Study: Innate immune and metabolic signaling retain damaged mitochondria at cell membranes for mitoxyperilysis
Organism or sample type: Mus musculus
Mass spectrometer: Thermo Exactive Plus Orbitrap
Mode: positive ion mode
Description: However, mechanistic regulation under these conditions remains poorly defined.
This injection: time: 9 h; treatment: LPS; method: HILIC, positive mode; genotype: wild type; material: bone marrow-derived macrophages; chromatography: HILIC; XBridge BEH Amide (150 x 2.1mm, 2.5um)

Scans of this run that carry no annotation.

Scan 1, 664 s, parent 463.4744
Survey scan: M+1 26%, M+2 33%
```
214.2529   999
57.0702   23
71.0856   21
85.1011   14
```

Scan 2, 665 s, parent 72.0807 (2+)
```
72.0808   999
55.0546   42
57.0576   15
```

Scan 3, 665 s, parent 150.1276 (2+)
```
150.1278   999
135.1042   101
122.0964   46
105.0699   34
109.0886   34
148.1121   25
108.0808   22
121.0887   15
107.0855   14
56.0498   13
104.0528   12
95.0854   11
94.0652   11
120.0809   8
79.0542   7
58.0655   7
70.0652   6
134.0965   6
96.0807   6
106.0651   5
```

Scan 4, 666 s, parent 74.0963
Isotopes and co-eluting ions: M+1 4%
```
74.0964   999
74.0601   8
```

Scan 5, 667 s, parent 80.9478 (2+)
```
80.9479   999
54.0342   124
79.0543   99
91.6232   58
53.0389   11
65.0386   10
87.2813   10
95.0570   10
66.2439   9
60.0130   8
64.2761   8
54.9602   8
```

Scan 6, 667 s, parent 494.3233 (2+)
```
184.0733   999
104.1069   713
86.0964   200
124.9998   69
60.0810   56
311.2575   34
476.3132   14
322.3465   11
258.1097   11
```

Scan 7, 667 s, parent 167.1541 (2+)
```
167.1542   999
139.0978   445
122.0964   301
122.0713   285
150.1277   273
124.1121   252
96.0807   188
81.0447   186
70.0652   99
72.0808   71
98.0964   66
125.1074   48
112.1120   35
110.0963   27
81.0699   24
126.1278   20
135.1041   19
107.0855   16
68.0496   15
95.0854   15
139.1228   15
79.0542   13
```

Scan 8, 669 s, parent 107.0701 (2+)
```
89.0597   999
91.0541   63
63.0442   53
79.0541   46
124.9529   29
73.4064   28
56.2643   27
117.6104   27
98.2061   26
74.1047   26
105.1167   25
62.0611   25
56.6004   24
58.6524   24
55.5722   23
56.9765   22
62.5448   21
65.2052   21
```

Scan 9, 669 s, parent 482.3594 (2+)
```
104.1069   999
184.0733   390
86.0964   167
341.3044   91
124.9998   89
60.0810   53
71.0855   33
57.0702   31
85.1011   24
62.0602   22
75.0440   16
310.3099   16
95.0855   12
482.3598   11
```

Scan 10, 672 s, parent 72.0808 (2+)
```
72.0808   999
55.0546   49
57.0576   17
```

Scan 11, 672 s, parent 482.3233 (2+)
```
104.1070   999
184.0734   403
86.0964   165
341.3045   136
124.9999   87
60.0810   51
71.0856   40
57.0702   39
62.0603   31
85.1012   27
310.3100   23
75.0441   16
95.0855   16
155.0104   14
81.0699   10
```

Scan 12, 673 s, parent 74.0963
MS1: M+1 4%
```
74.0964   999
74.0601   8
```

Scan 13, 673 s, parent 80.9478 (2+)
```
80.9478   999
79.0542   99
54.0341   74
91.6225   22
92.8944   12
76.9188   11
68.6106   11
66.8034   10
50.0114   10
50.6017   10
60.8374   10
63.7112   9
54.3063   9
52.5170   9
```

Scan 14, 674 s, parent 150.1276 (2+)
```
150.1278   999
135.1042   108
109.0887   42
122.0964   39
105.0699   36
148.1121   23
108.0808   22
121.0886   16
107.0855   14
56.0498   14
94.0651   13
104.0528   11
95.0855   11
120.0807   9
134.0964   9
58.0654   9
79.0543   9
106.0650   7
96.0807   7
70.0653   7
133.0319   6
107.0729   6
```

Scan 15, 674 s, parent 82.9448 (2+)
```
55.0546   999
82.9449   280
56.0498   42
53.0390   33
53.0026   30
```

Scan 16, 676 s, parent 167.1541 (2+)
```
167.1543   999
139.0979   996
122.0713   685
150.1278   469
122.0964   447
81.0447   390
124.1121   366
96.0808   293
70.0652   138
72.0808   119
98.0965   102
125.1074   71
81.0699   52
112.1120   41
110.0965   35
135.1043   35
140.0820   30
139.1231   26
126.1278   25
107.0855   23
95.0856   22
79.0542   19
```

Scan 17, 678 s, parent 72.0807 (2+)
```
72.0808   999
55.0546   49
57.0576   13
```

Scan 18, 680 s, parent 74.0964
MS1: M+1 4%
```
74.0964   999
74.0601   11
```

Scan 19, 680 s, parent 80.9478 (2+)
```
80.9479   999
79.0542   105
54.0341   84
91.6238   43
91.6207   38
53.0389   16
97.8504   12
83.7415   11
83.2725   10
72.2442   10
67.8031   9
51.0495   9
53.9373   8
52.7128   8
```

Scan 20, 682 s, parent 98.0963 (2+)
```
98.0964   999
70.0652   276
56.0498   165
81.0699   73
55.0546   44
79.0542   41
69.0574   40
81.0447   17
68.0495   13
71.0855   11
57.0450   10
83.0729   9
53.0389   7
54.0342   6
53.0026   5
```

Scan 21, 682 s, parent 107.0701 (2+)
```
89.0597   999
63.0442   70
91.0541   37
109.6822   33
53.0712   30
65.8848   29
85.9911   28
112.2420   27
60.0295   27
99.1312   27
58.8374   26
63.0776   26
85.6261   25
79.6578   25
73.6342   24
79.6966   24
63.9884   23
51.4793   22
62.5145   22
55.7041   21
```

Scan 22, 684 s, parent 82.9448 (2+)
```
55.0546   999
82.9449   267
53.0389   32
56.0498   32
53.0026   28
```

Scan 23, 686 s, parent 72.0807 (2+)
```
72.0808   999
55.0546   47
57.0576   14
```

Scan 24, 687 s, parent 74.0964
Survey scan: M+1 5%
```
74.0964   999
74.0601   7
```

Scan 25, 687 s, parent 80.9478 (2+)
```
80.9479   999
79.0543   111
54.0341   27
53.0388   21
58.2221   11
71.8720   10
63.1478   10
85.4498   10
78.1698   10
63.5213   9
97.9856   9
51.7778   9
```

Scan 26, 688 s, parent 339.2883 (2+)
```
69.0700   999
83.0855   834
95.0855   567
81.0699   521
97.1012   506
57.0338   470
55.0546   415
57.0702   405
67.0543   394
121.1012   358
109.1012   266
135.1168   265
93.0699   229
71.0856   218
107.0855   201
339.2888   182
111.1168   155
85.1012   124
79.0542   123
97.0648   111
149.1325   102
111.0804   87
```

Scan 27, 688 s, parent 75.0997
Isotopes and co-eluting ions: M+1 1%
```
75.0998   999
75.0635   5
```

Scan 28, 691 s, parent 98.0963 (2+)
```
98.0964   999
70.0652   267
56.0498   164
81.0699   72
55.0545   43
79.0542   33
69.0574   33
81.0447   24
57.0450   13
68.0495   13
71.0855   10
83.0729   6
53.0389   6
54.0342   5
```

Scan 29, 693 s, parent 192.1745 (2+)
```
91.0542   999
192.1747   822
100.1120   449
86.0964   95
101.1199   24
```

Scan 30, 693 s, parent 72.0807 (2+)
```
72.0808   999
55.0545   51
57.0576   16
```

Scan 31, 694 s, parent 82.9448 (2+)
```
55.0546   999
82.9449   232
53.0389   33
53.0026   32
56.0498   23
```

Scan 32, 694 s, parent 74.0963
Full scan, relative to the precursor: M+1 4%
```
74.0964   999
74.0600   10
```

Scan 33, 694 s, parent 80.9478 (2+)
```
80.9479   999
54.0342   142
79.0543   71
91.6229   18
53.0389   15
94.1814   11
57.2445   10
69.2050   10
54.7244   9
62.6340   9
63.9917   9
53.1353   9
61.2067   9
```

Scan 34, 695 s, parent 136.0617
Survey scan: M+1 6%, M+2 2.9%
```
136.0618   999
119.0352   11
```

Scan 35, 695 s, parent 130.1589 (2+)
```
130.1591   999
70.0652   611
74.0964   214
57.0702   164
89.0597   111
84.0444   26
86.0059   12
87.0041   9
72.0808   8
88.1120   8
112.0757   7
```

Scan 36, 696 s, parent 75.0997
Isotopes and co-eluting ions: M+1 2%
```
75.0998   999
```

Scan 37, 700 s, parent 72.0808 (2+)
```
72.0808   999
55.0546   50
57.0576   17
```

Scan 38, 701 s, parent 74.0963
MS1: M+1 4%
```
74.0964   999
74.0600   6
```

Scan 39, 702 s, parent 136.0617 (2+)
```
136.0619   999
119.0352   12
```

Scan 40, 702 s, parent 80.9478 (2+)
```
80.9479   999
54.0342   168
79.0542   87
53.0389   21
50.3162   11
64.4038   11
53.4799   10
53.4763   10
62.1873   10
61.7553   10
50.9973   10
54.9625   8
```

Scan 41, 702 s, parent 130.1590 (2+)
```
130.1591   999
70.0652   479
74.0964   206
57.0702   154
89.0597   101
84.0444   25
87.0041   10
88.1121   10
112.0757   10
86.0059   9
```

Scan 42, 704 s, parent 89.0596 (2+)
```
89.0597   999
72.0808   181
72.0444   131
91.6221   41
95.1951   32
63.3800   29
61.6614   28
74.9976   27
59.7702   26
67.0206   26
72.6407   26
58.2833   24
53.7933   21
```

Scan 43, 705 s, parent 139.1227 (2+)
```
139.1230   999
97.0760   179
96.0807   161
111.0917   141
98.0964   138
122.0964   101
80.9478   69
68.9972   48
70.0652   47
111.0076   40
94.0651   34
84.0807   26
81.0699   25
124.0995   23
110.0838   21
82.0651   18
68.0495   14
79.0542   12
56.0497   8
55.0545   7
81.0573   6
109.0760   5
```

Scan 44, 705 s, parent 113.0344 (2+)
```
113.0345   999
70.0288   287
96.0080   169
70.0652   68
96.0807   57
95.0240   26
95.0603   21
91.6216   6
58.0654   6
72.0807   5
```

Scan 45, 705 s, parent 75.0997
```
75.0998   999
```

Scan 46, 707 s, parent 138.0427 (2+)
```
138.0431   999
111.0382   47
120.0385   46
95.0433   30
110.0350   22
82.0651   21
```

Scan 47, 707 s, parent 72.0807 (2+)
```
72.0808   999
55.0546   39
57.0576   14
```

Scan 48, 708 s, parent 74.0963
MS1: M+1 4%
```
74.0964   999
74.0601   8
```

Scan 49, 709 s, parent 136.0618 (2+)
```
136.0619   999
119.0353   10
```

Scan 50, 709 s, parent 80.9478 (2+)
```
80.9479   999
79.0543   134
54.0342   29
53.0389   17
78.2621   16
61.7829   13
83.1998   13
66.4931   13
68.0080   12
72.7758   12
51.1204   12
63.5178   12
54.2498   11
54.0225   11
60.3711   11
51.6019   11
```

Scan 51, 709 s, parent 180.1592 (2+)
```
137.1074   999
120.0808   23
80.9478   21
91.6225   19
96.0808   18
163.1223   15
140.1203   14
154.1864   13
99.6717   13
147.4173   12
182.9912   12
70.0653   12
72.0809   12
59.8983   12
109.0652   12
69.4304   12
125.6293   12
72.9623   11
68.6003   11
63.2189   11
150.0257   11
77.9689   11
```

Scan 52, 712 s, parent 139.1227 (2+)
```
139.1230   999
97.0760   176
96.0808   157
111.0917   135
98.0964   135
122.0964   113
80.9479   65
68.9972   57
70.0652   45
94.0651   38
111.0077   36
84.0808   26
124.0996   20
110.0839   17
82.0651   17
81.0699   15
79.0543   13
68.0495   10
55.0545   8
71.0855   7
95.0855   7
56.0497   7
```

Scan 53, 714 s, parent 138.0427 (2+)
```
138.0431   999
111.0382   45
120.0386   45
95.0433   26
110.0349   21
```

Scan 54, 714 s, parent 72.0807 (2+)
```
72.0808   999
55.0546   37
57.0576   19
```

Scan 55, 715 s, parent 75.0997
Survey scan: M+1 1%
```
75.0998   999
75.0634   5
```

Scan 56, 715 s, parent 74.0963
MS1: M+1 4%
```
74.0964   999
74.0600   8
```

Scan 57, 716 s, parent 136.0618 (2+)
```
136.0618   999
119.0353   16
```

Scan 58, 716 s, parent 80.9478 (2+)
```
80.9478   999
79.0542   122
54.0342   87
53.0389   17
91.6232   17
96.6098   13
73.4845   12
56.0137   12
82.7270   12
77.3193   12
65.6116   12
76.5290   11
72.2219   11
95.1519   11
63.7819   10
58.1035   10
72.8641   10
69.6805   10
62.0344   10
57.3359   8
```

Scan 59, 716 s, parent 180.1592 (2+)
```
137.1074   999
120.0805   36
96.0807   26
163.1228   16
118.2600   14
80.9479   14
105.7251   14
72.0808   13
98.0962   13
158.0034   13
152.0705   13
135.5199   12
129.1530   12
189.5263   12
70.0650   11
177.3574   11
91.6214   11
112.7388   10
```

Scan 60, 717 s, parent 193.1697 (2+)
```
152.1434   999
150.1278   993
193.1700   279
148.1121   99
122.0964   86
108.0807   54
70.0652   31
72.0808   30
92.0576   30
91.0543   28
136.1122   23
96.0808   21
124.1121   21
176.1433   16
110.0966   13
109.1014   12
107.0856   12
101.1154   11
98.0965   11
100.1120   11
105.0699   10
86.0964   10
```
